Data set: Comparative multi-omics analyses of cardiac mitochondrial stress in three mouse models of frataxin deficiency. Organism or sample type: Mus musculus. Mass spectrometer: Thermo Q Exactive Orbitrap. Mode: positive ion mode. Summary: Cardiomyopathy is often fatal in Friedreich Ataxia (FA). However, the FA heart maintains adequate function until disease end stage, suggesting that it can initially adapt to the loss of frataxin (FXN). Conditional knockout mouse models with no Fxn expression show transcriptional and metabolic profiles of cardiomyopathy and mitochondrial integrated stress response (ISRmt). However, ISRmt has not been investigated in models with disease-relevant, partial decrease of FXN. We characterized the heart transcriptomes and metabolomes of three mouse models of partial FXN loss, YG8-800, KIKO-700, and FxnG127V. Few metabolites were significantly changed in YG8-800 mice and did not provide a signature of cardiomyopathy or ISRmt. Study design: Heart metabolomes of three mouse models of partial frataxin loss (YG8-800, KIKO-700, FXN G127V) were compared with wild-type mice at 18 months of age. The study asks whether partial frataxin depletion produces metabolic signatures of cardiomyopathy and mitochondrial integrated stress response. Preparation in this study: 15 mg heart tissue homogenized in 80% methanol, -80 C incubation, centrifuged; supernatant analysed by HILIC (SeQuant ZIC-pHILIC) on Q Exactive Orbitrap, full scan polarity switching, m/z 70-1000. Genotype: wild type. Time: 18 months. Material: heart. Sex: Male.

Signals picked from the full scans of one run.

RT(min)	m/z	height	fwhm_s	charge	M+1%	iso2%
10.39	152.071	1.7e5	31	-	-	-
10.39	149.071	1.5e5	13	-	-	-
10.39	759.222	1.1e5	38	-	-	-
10.39	294.228	9.3e4	5	-	-	-
10.39	157.134	8.8e4	7	-	-	-
10.39	82.048	8.6e4	20	-	-	-
10.39	161.071	8.3e4	12	-	-	-
10.39	190.050	7.7e4	18	-	-	-
10.39	279.093	7.6e4	15	-	-	-
10.39	737.096	7.3e4	5	-	-	-
10.41	199.181	1.2e5	22	-	-	-
10.41	190.107	1.1e5	14	-	-	-
10.41	198.124	1.1e5	7	-	-	-
10.41	273.018	1.0e5	14	-	-	-
10.41	610.184	9.6e4	7	-	-	-
10.41	204.995	9.4e4	5	-	-	-
10.43	330.010	3.6e5	22	-	-	-
10.43	349.118	3.2e5	8	-	-	-
10.43	287.048	1.9e5	11	-	-	-
10.43	189.030	1.4e5	26	-	-	-
10.43	228.232	1.4e5	14	-	-	-
10.43	314.032	1.3e5	10	-	-	-
10.43	255.028	1.2e5	16	-	-	-
10.43	956.644	5.5e4	5	-	-	-
10.43	318.129	4.6e4	5	-	-	-
10.45	270.010	2.8e5	5	-	-	-
10.45	894.136	2.3e5	12	-	-	-
10.45	392.288	2.1e5	11	-	-	-
10.45	394.078	1.8e5	8	-	-	-
10.45	830.629	1.7e5	13	1	44	-
10.45	84.081	1.6e5	20	-	-	-
10.45	345.078	1.3e5	18	-	-	-
10.45	398.021	1.3e5	20	-	-	-
10.45	167.082	1.1e5	13	-	-	-
10.45	304.176	8.3e4	13	-	-	-
10.47	769.121	2.8e5	5	1	65	-
10.47	505.058	2.3e5	16	-	-	-
10.47	116.143	2.2e5	435	-	-	-
10.47	145.053	1.9e5	18	-	-	-
10.47	117.102	7.4e4	8	-	-	-
